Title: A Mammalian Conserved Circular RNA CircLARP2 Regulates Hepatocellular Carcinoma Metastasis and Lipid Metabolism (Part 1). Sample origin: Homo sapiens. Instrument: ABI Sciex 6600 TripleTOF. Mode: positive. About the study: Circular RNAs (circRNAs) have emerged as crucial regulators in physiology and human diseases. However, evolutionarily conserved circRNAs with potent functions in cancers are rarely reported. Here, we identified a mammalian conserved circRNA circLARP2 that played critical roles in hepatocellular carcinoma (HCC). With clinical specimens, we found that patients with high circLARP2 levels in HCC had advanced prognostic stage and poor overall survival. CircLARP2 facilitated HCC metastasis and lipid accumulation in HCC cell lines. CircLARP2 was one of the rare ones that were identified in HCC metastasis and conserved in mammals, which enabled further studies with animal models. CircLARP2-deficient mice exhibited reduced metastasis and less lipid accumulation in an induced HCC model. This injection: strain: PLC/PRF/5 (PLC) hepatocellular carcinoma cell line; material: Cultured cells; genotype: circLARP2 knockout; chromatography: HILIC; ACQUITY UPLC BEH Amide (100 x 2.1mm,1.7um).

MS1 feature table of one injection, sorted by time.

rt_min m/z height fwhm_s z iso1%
17.26 945.866 6.1e6 11 - -
17.26 265.252 2.2e6 7 - -
17.28 831.742 1.4e7 6 1 67
17.28 1653.488 1.3e7 5 1 125
17.28 521.456 1.2e7 15 1 41
17.28 1679.505 1.1e7 6 1 109
17.28 1627.473 8.1e6 5 1 88
17.28 495.440 7.7e6 7 - -
17.28 1711.479 5.3e6 9 1 82
17.28 805.726 5.0e6 6 1 56
17.29 857.758 1.2e7 9 1 70
17.29 1705.521 6.6e6 5 1 101
17.30 958.876 1.0e7 11 1 56
17.30 632.568 3.0e6 11 - -
17.32 1737.496 3.2e6 5 - -
17.33 944.862 8.2e6 11 - -
17.33 1710.474 4.7e6 10 - -
17.33 859.761 3.7e6 8 - -
17.33 839.743 2.3e6 6 - -
17.34 547.471 1.2e7 14 1 37
17.34 970.877 3.5e6 6 - -
17.34 611.537 2.5e6 5 - -
17.34 885.778 2.3e6 7 - -
17.36 629.549 1.3e7 9 1 42
17.36 895.713 9.3e6 11 1 81
17.36 939.818 7.1e6 8 - -
17.36 1434.037 3.9e6 7 1 66
17.36 971.882 3.6e6 4 - -
17.36 941.828 3.2e6 5 - -
17.36 1105.958 2.9e6 6 1 70
17.36 1477.079 2.7e6 4 - -
17.36 1003.850 2.7e6 9 - -
17.36 1433.024 2.1e6 6 - -
17.37 742.648 2.6e7 6 1 56
17.37 894.791 4.7e6 4 - -
17.37 984.893 4.4e6 6 1 74
17.37 830.758 3.6e6 8 - -
17.38 964.831 6.2e6 9 1 79
17.38 921.729 5.6e6 6 1 84
17.38 910.842 4.6e6 4 1 67
17.38 804.741 3.6e6 5 - -
17.38 1458.037 2.3e6 9 - -
17.39 954.842 2.8e7 11 1 63
17.39 627.533 2.0e7 5 1 51
17.39 931.771 1.4e7 10 - -
17.39 938.816 9.9e6 9 - -
17.39 573.487 7.3e6 13 1 46
17.39 955.772 6.0e6 4 1 52
17.39 884.777 5.6e6 8 - -
17.39 1002.847 3.4e6 10 - -
17.39 984.834 3.3e6 6 1 91
17.39 938.868 3.2e6 3 - -
17.39 1101.925 2.9e6 3 1 63
17.39 947.742 2.6e6 3 - -
17.39 1725.495 2.4e6 4 - -
17.39 1075.910 2.2e6 3 - -
17.39 896.802 2.1e6 3 - -
17.39 1406.008 2.0e6 6 - -
17.39 1447.033 2.0e6 7 - -
17.40 747.603 1.1e7 5 1 52
17.40 946.877 6.3e6 8 - -
17.40 920.858 5.0e6 9 - -
17.40 990.846 3.6e6 8 - -
17.40 509.456 2.8e6 9 - -
17.41 716.632 7.8e6 4 1 66
17.41 721.588 7.7e6 4 1 54
17.41 811.714 4.3e6 8 - -
17.41 857.698 4.1e6 6 1 70
17.41 909.728 4.0e6 7 1 66
17.41 871.774 3.2e6 9 - -
17.41 1431.011 2.6e6 6 1 114
17.41 655.563 1.8e6 3 - -
17.42 932.810 3.0e7 6 1 79
17.42 561.523 2.3e7 9 1 47
17.42 617.549 2.0e7 7 1 50
17.42 780.742 1.7e7 5 1 55
17.42 911.745 1.3e7 6 1 65
17.42 507.476 1.2e7 6 1 31
17.42 883.716 9.5e6 6 1 69
17.42 815.707 9.3e6 7 1 46
17.42 481.461 7.6e6 6 1 33
17.42 937.760 7.2e6 4 1 50
17.42 834.788 6.2e6 9 1 58
17.42 785.698 6.0e6 5 1 54
17.42 856.773 5.7e6 10 - -
17.42 846.759 4.3e6 6 - -
17.42 812.718 4.1e6 8 - -
17.42 789.732 3.2e6 6 1 64
17.42 820.737 2.5e6 11 - -
17.42 496.444 2.2e6 4 - -
17.42 831.760 2.1e6 4 - -
17.42 896.762 2.1e6 6 - -
17.42 562.490 2.1e6 7 - -
17.42 256.263 2.0e6 12 - -
17.43 509.492 2.1e7 6 1 41
17.43 806.758 1.9e7 7 1 73
17.43 754.726 5.0e6 4 1 45
17.43 910.796 3.5e6 8 - -
17.43 763.715 3.1e6 6 - -
17.43 538.527 2.5e6 4 - -
17.43 774.878 2.2e6 3 - -
17.43 794.720 2.2e6 8 - -
17.44 880.777 3.0e7 5 1 62
17.44 845.758 4.8e6 5 - -
17.45 991.918 2.0e7 5 1 74
17.45 536.511 1.8e7 8 - -
17.45 247.242 9.3e6 6 - -
17.45 895.760 8.5e6 7 - -
17.45 273.257 7.9e6 6 1 29
17.45 614.586 7.8e6 5 1 47
17.45 1242.109 7.1e6 6 1 112
17.45 533.492 4.5e6 8 - -
17.45 1220.128 4.0e6 5 - -
17.45 205.195 3.2e6 6 - -
17.45 1246.143 2.6e6 5 - -
17.45 271.241 2.1e6 5 - -
17.46 1268.125 8.8e6 6 1 73
17.46 653.548 7.0e6 10 1 39
17.46 737.696 2.4e6 4 - -
17.46 857.774 2.4e6 4 - -
17.47 679.565 5.6e6 6 1 49
17.47 587.539 5.6e6 7 1 50
17.47 561.487 4.6e6 8 - -
17.47 1574.426 2.4e6 4 - -
17.49 257.226 1.8e7 5 1 17
17.49 287.273 1.5e7 5 1 21
17.49 1211.139 1.3e7 4 1 76
17.49 233.226 9.1e6 5 1 16
17.49 203.179 8.2e6 6 - -
17.49 217.195 6.0e6 5 - -
17.49 1216.094 3.5e6 5 1 67
17.49 285.257 3.0e6 5 - -
17.49 207.210 2.8e6 3 - -
17.49 255.210 2.5e6 5 - -
17.49 623.575 2.5e6 4 - -
17.49 248.245 2.4e6 3 - -
17.49 235.241 2.4e6 5 - -
17.49 686.584 2.3e6 4 - -
17.49 536.475 2.3e6 9 - -
17.49 383.366 2.2e6 6 - -
17.49 676.537 2.2e6 4 - -
17.49 221.226 2.1e6 5 - -
17.49 1289.186 2.6e7 3 1 115
17.49 243.210 1.9e7 5 1 27
17.49 215.179 1.4e7 5 - -
17.49 259.242 1.3e7 5 - -
17.49 367.335 1.2e7 6 1 38
17.49 832.774 1.2e7 9 1 64
17.49 229.195 8.5e6 5 1 27
17.49 201.163 8.0e6 5 - -
17.49 1017.934 7.9e6 4 1 74
17.49 649.590 6.5e6 4 1 41
17.49 219.210 6.2e6 5 - -
17.49 313.288 6.0e6 5 - -
17.49 261.257 5.3e6 5 - -
17.49 245.226 4.8e6 5 - -
17.49 299.273 3.6e6 6 - -
17.49 664.456 3.0e6 13 - -
17.49 327.304 2.6e6 4 - -
17.49 251.200 2.2e6 12 - -
17.49 813.685 1.9e6 4 - -
17.51 957.785 6.9e6 10 - -
17.51 1294.140 5.2e6 3 1 106
17.51 983.802 4.8e6 6 - -
17.51 1320.156 4.2e6 3 - -
17.51 419.315 2.0e6 6 - -
17.52 934.820 2.9e7 5 1 56
17.52 609.523 2.6e7 3 1 51
17.52 940.830 2.4e7 4 1 66
17.52 1004.861 2.3e7 5 1 71
17.52 913.760 2.3e7 3 1 65
17.52 936.835 2.1e7 3 1 61
17.52 891.775 1.7e7 3 - -
17.52 892.781 1.6e7 4 - -
17.52 697.589 1.5e7 4 1 63
17.52 942.843 1.5e7 5 1 45
17.52 692.633 1.4e7 5 1 48
17.52 615.534 1.3e7 6 1 52
17.52 1315.201 1.1e7 3 1 110
17.52 589.553 1.0e7 4 1 41
17.52 919.769 9.4e6 4 - -
17.52 887.745 9.1e6 3 - -
17.52 635.539 8.2e6 4 1 41
17.52 1067.942 6.5e6 4 1 68
17.52 599.502 5.0e6 19 1 63
17.52 675.534 4.2e6 8 - -
17.52 939.775 4.1e6 3 1 66
17.52 896.807 3.4e6 5 - -
17.52 641.550 3.1e6 3 - -
17.52 868.847 2.4e6 5 - -
17.52 585.523 2.3e6 3 - -
17.53 537.523 3.1e7 4 1 41
17.53 651.533 1.8e7 5 1 51
17.53 625.517 1.5e7 5 1 55
17.53 923.744 9.6e6 4 1 52
17.53 865.758 8.2e6 3 1 67
17.54 897.730 9.5e6 4 1 65
17.56 960.894 2.7e7 7 1 59
17.56 1735.568 2.1e7 6 1 110
17.56 972.895 1.3e7 8 1 68
17.56 1761.583 1.3e7 4 1 119
17.56 934.873 1.1e7 7 - -
17.57 859.771 2.4e7 7 1 73
17.57 946.879 2.0e7 9 1 66
17.57 1709.551 1.9e7 5 1 123
17.57 986.907 1.4e7 9 1 58
17.57 921.865 8.1e6 8 - -
17.57 1683.535 6.6e6 6 1 131
17.57 872.717 4.0e6 8 - -
17.57 1742.528 3.0e6 12 - -
17.58 885.788 2.2e7 7 1 55
17.58 339.289 1.2e7 11 1 30
17.58 881.813 6.3e6 6 - -
17.58 217.934 4.7e6 10 - -
17.60 265.252 3.1e6 9 - -
17.62 935.880 8.4e6 8 - -
17.62 313.273 7.3e6 17 - -
17.62 959.879 5.4e6 8 - -
17.62 1715.511 4.2e6 6 - -
17.65 855.740 3.1e7 11 1 56
17.65 867.777 6.4e6 10 - -
17.65 871.715 4.4e6 4 - -
17.65 966.844 3.9e6 5 - -
17.65 274.273 3.7e6 12 - -
17.65 381.350 3.5e6 3 - -
17.65 832.774 2.6e7 5 1 64
17.65 908.769 2.6e7 7 1 36
17.65 806.758 1.4e7 5 1 70
17.65 611.539 1.2e7 4 1 43
17.65 883.758 1.1e7 6 - -
17.65 922.823 7.0e6 2 - -
17.65 894.796 5.7e6 4 - -
17.65 243.210 4.1e6 4 - -
17.65 654.617 3.8e6 2 - -
17.66 749.618 1.7e7 3 1 55
17.66 651.533 1.2e7 10 - -
17.66 585.523 4.2e6 4 - -
17.66 240.268 3.6e6 8 - -
17.66 914.887 3.1e6 3 - -
17.66 604.598 3.0e6 4 - -
17.66 383.330 2.7e6 8 - -
17.66 949.760 2.6e6 3 - -
17.66 573.487 2.6e6 10 - -
17.67 884.804 2.7e7 6 1 59
17.67 933.787 2.1e7 5 1 61
17.67 1081.960 9.6e6 7 1 71
17.67 287.273 3.7e6 4 - -
17.67 924.748 3.4e6 5 - -
17.68 858.789 2.2e7 5 - -
17.68 775.634 1.3e7 4 1 64
17.68 959.802 8.8e6 5 - -
17.68 871.760 5.4e6 7 - -
17.68 889.760 4.2e6 7 - -
17.68 663.570 3.7e6 4 - -
17.68 753.653 3.6e6 2 - -
17.68 681.579 3.2e6 7 - -
17.70 982.873 1.9e7 7 1 44
17.70 655.564 1.1e7 7 - -
17.70 656.568 7.5e6 5 - -
17.70 874.786 7.1e6 9 1 54
17.70 920.812 5.9e6 5 - -
17.70 822.751 3.5e6 10 - -
17.71 921.785 3.1e7 6 - -
17.71 637.554 1.5e7 5 1 49
17.71 677.549 1.2e7 7 1 62
17.71 645.580 6.4e6 7 1 34
17.71 965.869 6.3e6 6 - -
17.71 941.790 6.0e6 4 1 80
17.71 899.807 5.8e6 6 - -
17.71 898.820 3.0e6 8 - -
17.71 786.599 2.6e6 9 - -
17.71 901.804 2.4e6 7 - -
17.71 1681.557 3.4e6 2 - -
17.71 217.107 2.4e6 7 - -
17.73 1006.877 2.9e7 6 - -
17.73 974.908 8.7e6 6 1 69
17.73 948.890 5.8e6 8 1 70
17.73 873.790 5.8e6 4 - -
17.73 912.748 4.8e6 4 - -
17.73 939.773 3.9e6 5 1 79
17.73 878.855 3.0e6 2 - -
17.73 1708.572 2.7e6 3 - -
17.73 1083.965 2.6e6 8 - -
17.73 1010.900 2.6e6 4 - -
17.74 523.471 3.0e7 13 1 36
17.74 817.763 2.6e7 6 1 72
17.74 791.747 2.6e7 5 1 51
17.74 649.517 2.2e7 5 1 44
17.74 922.786 1.8e7 6 1 37
17.74 765.732 5.4e6 4 1 56
17.74 1000.923 4.5e6 9 - -
17.74 960.838 4.3e6 8 1 76
17.74 885.729 4.0e6 6 1 71
17.74 1686.512 3.4e6 3 1 100
17.74 943.797 2.5e6 5 - -
17.75 908.810 1.5e7 4 1 62
17.75 623.502 1.1e7 4 1 52
17.75 986.817 4.2e6 3 - -
17.75 937.759 3.7e6 5 - -
17.75 1011.832 3.1e6 5 - -
17.76 869.755 2.9e7 7 1 58
17.76 888.836 2.7e7 5 1 54
17.76 865.761 2.4e7 5 1 55
17.76 1007.881 2.1e7 6 1 60
17.76 627.533 1.9e7 8 1 45
17.76 843.778 1.8e7 6 1 51
17.76 653.549 1.7e7 6 1 45
17.76 643.564 1.6e7 5 1 48
17.76 1032.893 1.6e7 5 1 77
17.76 679.564 1.4e7 4 1 36
17.76 970.877 1.3e7 5 1 55
17.76 962.851 1.3e7 7 1 60
17.76 787.713 1.3e7 4 1 48
17.76 947.801 1.1e7 3 - -
17.76 911.746 8.2e6 6 - -
17.76 915.775 4.5e6 8 - -
17.76 843.737 4.2e6 7 1 77
17.76 985.817 4.1e6 7 - -
17.76 913.756 3.1e6 7 - -
17.76 829.702 2.8e6 5 - -
17.76 521.456 2.3e6 7 - -
17.77 968.862 1.5e7 4 1 67
17.77 846.789 1.1e7 4 1 45
17.77 872.805 6.1e6 4 - -
17.77 924.836 5.5e6 5 1 74
17.77 615.569 4.0e6 8 - -
17.77 547.471 3.1e6 9 - -
17.77 522.355 3.0e6 6 - -
17.77 384.370 3.0e6 3 - -
17.77 695.574 2.3e6 3 - -
17.78 1324.184 1.2e7 3 1 99
17.78 820.774 6.3e6 5 1 60
17.78 383.366 5.9e6 4 - -
17.78 615.534 3.1e6 5 - -
17.78 758.680 2.6e6 2 - -
17.79 912.836 2.1e7 14 1 65
17.79 887.820 1.5e7 8 - -
17.79 591.567 1.0e7 5 - -
17.79 950.851 2.6e6 7 - -
17.80 613.554 8.8e6 7 1 58
17.80 577.554 7.0e6 3 - -
17.80 696.661 5.7e6 8 1 59
17.80 234.229 5.3e6 8 - -
17.80 870.798 4.7e6 5 - -
17.81 1303.209 1.6e7 5 1 47
17.81 372.361 1.6e7 7 - -
17.81 651.606 1.1e7 6 1 59
17.81 327.304 8.7e6 6 - -
17.81 230.198 5.6e6 7 - -
17.81 241.194 3.8e6 8 - -
17.81 386.378 3.1e6 3 - -
17.81 218.198 2.5e6 6 - -
17.82 203.179 2.1e7 6 1 17
17.82 313.288 1.8e7 6 - -
17.82 261.257 1.5e7 6 - -
17.82 260.245 7.4e6 8 - -
17.82 221.226 6.8e6 7 - -
17.82 381.351 6.7e6 3 1 31
17.82 207.210 6.4e6 5 - -
17.82 925.760 5.6e6 9 - -
17.82 951.775 3.2e6 10 - -
17.82 275.273 2.8e6 4 - -
17.83 219.210 1.7e7 6 - -
17.83 255.210 7.4e6 6 - -
17.83 235.241 5.2e6 5 - -
17.83 663.606 3.9e6 4 - -
17.84 273.257 2.6e7 6 1 24
17.84 229.195 2.4e7 6 - -
17.84 233.226 2.1e7 6 - -
17.84 247.241 2.1e7 6 1 28
17.84 201.163 2.1e7 6 1 22
17.84 1302.205 1.6e7 5 - -
17.84 642.617 1.3e7 6 1 39
17.84 299.273 9.6e6 6 - -
17.84 285.257 8.6e6 6 - -
17.84 205.195 8.5e6 6 - -
17.84 737.694 8.1e6 6 1 52
17.84 889.808 3.1e6 4 - -
17.84 251.200 2.7e6 26 - -
17.85 217.195 1.6e7 7 - -
17.85 245.226 1.2e7 6 - -
17.85 1276.190 7.9e6 4 1 91
17.85 271.241 6.5e6 6 - -
17.85 231.210 5.2e6 6 - -
17.85 314.292 4.5e6 5 - -
17.86 848.805 2.5e7 8 1 55
17.86 1345.249 1.6e7 6 1 79
17.86 1267.200 1.3e7 4 1 119
17.86 988.923 8.4e6 7 1 63
17.86 921.823 4.9e6 5 1 88
17.86 831.779 4.9e6 5 - -
17.86 1045.964 4.2e6 7 1 75
17.88 822.789 2.4e7 7 1 51
17.88 523.507 2.2e7 6 1 40
17.88 694.648 2.2e7 8 1 51
17.88 659.595 1.0e7 10 - -
17.88 962.908 6.0e6 6 1 75
17.88 895.807 4.9e6 12 - -
17.88 805.762 3.9e6 7 - -
17.88 949.895 3.7e6 8 - -
